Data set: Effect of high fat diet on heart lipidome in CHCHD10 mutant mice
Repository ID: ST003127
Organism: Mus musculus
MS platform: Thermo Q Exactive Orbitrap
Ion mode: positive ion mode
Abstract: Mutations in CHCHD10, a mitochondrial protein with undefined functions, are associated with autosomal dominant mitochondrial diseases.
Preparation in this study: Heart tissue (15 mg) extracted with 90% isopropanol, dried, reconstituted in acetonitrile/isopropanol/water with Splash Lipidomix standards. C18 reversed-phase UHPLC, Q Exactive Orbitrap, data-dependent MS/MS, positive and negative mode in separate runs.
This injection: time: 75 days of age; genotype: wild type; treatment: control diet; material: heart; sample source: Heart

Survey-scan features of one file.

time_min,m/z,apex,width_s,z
0.09,836.5444,3.9e5,8,1
0.09,792.5544,2.5e5,8,1
0.09,331.8789,2.4e5,8,-
1.79,689.0643,7.0e5,6,1
1.79,630.0697,4.6e5,5,-
1.79,705.0295,3.8e5,6,1
1.81,667.0819,3.3e6,8,1
1.81,608.0878,9.1e5,8,-
1.81,610.0913,3.7e5,5,1
1.83,588.1092,3.2e6,8,1
1.83,786.1628,1.2e6,8,1
1.83,560.0780,1.0e6,7,1
1.83,688.1555,5.2e5,7,1
1.83,664.1149,4.7e5,6,1
1.83,1015.1278,4.1e5,5,-
1.85,399.1437,4.1e6,5,1
1.85,695.1319,3.0e6,5,-
1.85,697.0947,1.9e6,5,-
1.85,487.1155,1.9e6,7,1
1.85,343.2334,1.5e6,5,1
1.85,301.1516,1.4e6,5,-
1.85,538.1281,9.1e5,7,1
1.85,276.1911,9.1e5,5,-
1.85,718.0963,7.5e5,6,-
1.85,369.2490,7.4e5,7,1
1.85,730.1648,5.6e5,8,1
1.85,338.0299,5.2e5,6,-
1.85,542.0674,4.7e5,8,-
1.85,495.1589,3.6e5,5,-
1.85,340.2226,3.1e5,6,-
1.85,807.4337,2.9e5,6,-
1.87,308.0904,3.2e6,7,1
1.87,305.0466,1.3e6,6,-
1.87,369.2126,8.8e5,5,-
1.87,364.0643,7.8e5,7,-
1.87,717.1144,7.0e5,5,-
1.87,261.1439,6.6e5,5,-
1.87,734.0680,5.2e5,5,-
1.87,522.2020,4.9e5,6,-
1.87,733.0842,4.0e5,5,-
1.87,298.0963,2.5e5,5,-
1.89,262.1280,2.7e6,14,-
1.89,409.2706,5.4e5,8,-
1.89,527.1572,4.1e5,9,-
1.89,282.1192,2.8e5,5,-
1.91,370.0515,5.9e6,7,1
1.91,408.0073,3.3e6,6,-
1.91,280.0914,2.8e6,7,-
1.91,371.0356,2.3e6,8,1
1.91,359.1028,1.6e6,10,-
1.91,392.0333,1.1e6,6,-
1.91,265.1112,9.2e5,7,-
1.91,543.1313,6.6e5,7,1
1.91,283.0183,5.9e5,10,-
1.91,395.1684,5.3e5,5,-
1.91,429.9894,4.7e5,5,-
1.91,393.0171,3.8e5,6,-
1.91,261.1261,3.5e5,10,-
1.93,387.0095,3.1e6,10,1
1.93,423.9812,2.3e6,6,1
1.93,449.1164,1.3e6,5,-
1.93,401.1133,1.3e6,13,1
1.93,323.2170,1.1e6,6,-
1.93,408.9913,1.1e6,7,-
1.93,286.1044,9.4e5,6,-
1.93,445.9632,8.8e5,5,-
1.93,424.9653,8.5e5,7,-
1.93,274.8727,7.6e5,5,-
1.93,330.0723,6.4e5,9,-
1.93,298.9922,6.2e5,12,-
1.93,320.9742,5.2e5,7,-
1.93,336.9480,5.2e5,7,-
1.93,258.8988,5.1e5,5,-
1.93,265.2116,4.9e5,6,-
1.93,461.9370,4.8e5,5,-
1.93,368.0281,3.8e5,5,-
1.93,332.1630,3.2e5,7,-
1.93,446.9472,3.1e5,5,-
1.93,402.0202,2.7e5,9,-
1.93,288.0741,2.7e5,10,-
1.93,381.0855,2.6e5,9,-
1.95,267.1100,3.4e6,8,1
1.95,332.2536,1.8e6,7,1
1.95,365.2274,8.6e5,6,-
1.95,533.0222,8.5e5,7,-
1.95,397.0588,7.8e5,8,-
1.95,269.9204,7.5e5,6,-
1.95,459.0358,7.4e5,5,-
1.95,323.0834,7.0e5,5,-
1.95,353.8817,7.0e5,5,-
1.95,443.0617,7.0e5,5,-
1.95,392.9491,6.7e5,3,-
1.95,464.0719,6.7e5,5,-
1.95,570.9779,6.7e5,6,-
1.95,424.8589,6.0e5,3,-
1.95,337.9077,5.6e5,6,-
1.95,365.1048,4.7e5,7,-
1.95,275.8657,4.6e5,6,-
1.95,555.0032,4.4e5,8,-
1.95,259.8917,4.4e5,7,-
1.95,251.1360,4.2e5,8,-
1.95,307.1095,3.5e5,5,-
1.95,327.8791,3.4e5,5,-
1.95,384.0021,3.4e5,5,-
1.95,326.0300,3.3e5,7,-
1.95,501.9804,3.1e5,3,-
1.95,315.1631,3.0e5,6,-
1.95,261.9275,2.8e5,6,-
1.95,501.0065,2.6e5,5,-
1.97,511.9002,3.7e6,6,1
1.97,332.9556,3.2e6,6,-
1.97,495.9261,3.0e6,6,-
1.97,317.0287,2.0e6,6,-
1.97,285.1275,1.7e6,8,-
1.97,333.0024,1.6e6,6,-
1.97,350.9267,1.6e6,6,-
1.97,354.9843,1.4e6,5,-
1.97,448.0978,1.2e6,5,-
1.97,285.8944,1.1e6,6,-
1.97,369.9842,1.0e6,6,-
1.97,479.9521,9.4e5,6,-
1.97,346.0464,8.9e5,12,-
1.97,385.9580,8.1e5,5,-
1.97,464.0250,8.0e5,5,-
1.97,416.1967,7.9e5,6,-
1.97,390.2590,7.9e5,8,1
1.97,422.8620,7.8e5,5,-
1.97,548.9958,7.1e5,7,-
1.97,532.9545,7.0e5,5,-
1.97,370.9580,6.8e5,6,-
1.97,432.1707,6.7e5,8,-
1.97,642.9227,6.5e5,5,-
1.97,354.0100,6.4e5,5,-
1.97,339.0107,6.2e5,6,-
1.97,569.8580,6.0e5,5,-
1.97,344.9990,5.9e5,7,-
1.97,534.0060,5.8e5,7,-
1.97,408.9235,5.7e5,6,-
1.97,370.9683,5.6e5,6,-
1.97,495.0660,5.5e5,8,-
1.97,406.8881,5.3e5,5,-
1.97,316.9819,5.1e5,6,-
1.97,438.8360,5.1e5,5,-
1.97,301.1014,4.8e5,8,-
1.97,586.9513,4.8e5,5,-
1.97,432.1239,4.8e5,5,-
1.97,516.9806,4.8e5,6,-
1.97,354.9941,4.7e5,5,-
1.97,301.0548,4.6e5,6,-
1.97,587.8300,4.6e5,5,-
1.97,386.9418,4.6e5,6,-
1.97,432.8911,4.3e5,6,-
1.97,658.0363,4.2e5,7,-
1.97,660.8935,4.2e5,5,-
1.97,496.0504,4.0e5,6,-
1.97,416.9171,3.8e5,5,-
1.97,626.9950,3.8e5,5,-
1.97,334.9522,3.7e5,6,-
1.97,604.9665,3.6e5,5,-
1.97,381.0781,3.4e5,8,-
1.97,733.9477,3.3e5,5,-
1.97,423.0950,3.3e5,6,-
1.97,407.2376,3.0e5,6,-
1.97,332.0282,3.0e5,6,-
1.97,279.1909,3.0e5,6,-
1.97,306.1879,2.9e5,21,-
1.97,408.8850,2.8e5,5,-
1.97,695.9918,2.7e5,5,-
1.97,479.1390,2.5e5,12,-
1.97,335.0001,2.5e5,6,-
1.97,316.0545,2.4e5,5,-
1.99,435.9882,4.0e6,6,1
1.99,451.9622,3.6e6,6,1
1.99,523.0474,3.0e6,6,1
1.99,398.0324,2.8e6,6,-
1.99,473.9442,2.3e6,5,-
1.99,527.8740,2.0e6,6,-
1.99,262.1643,1.8e6,10,1
1.99,489.9182,1.8e6,5,-
1.99,458.0167,1.6e6,6,-
1.99,561.0029,1.5e6,6,-
1.99,658.8965,1.5e6,5,-
1.99,674.8705,1.4e6,5,-
1.99,636.9144,1.4e6,5,-
1.99,576.9766,1.3e6,6,-
1.99,457.9704,1.3e6,6,-
1.99,310.9737,1.2e6,7,-
1.99,442.0430,1.2e6,7,-
1.99,326.9477,1.1e6,6,-
1.99,420.0143,1.1e6,6,-
1.99,723.9725,9.9e5,6,-
1.99,686.0174,9.8e5,6,-
1.99,701.9909,9.0e5,6,-
1.99,620.9408,8.7e5,5,-
1.99,614.9328,8.2e5,6,-
1.99,479.9992,8.1e5,6,-
1.99,288.9917,8.1e5,6,-
1.99,598.9588,7.8e5,6,-
1.99,652.8881,7.6e5,6,-
1.99,404.0871,7.4e5,6,-
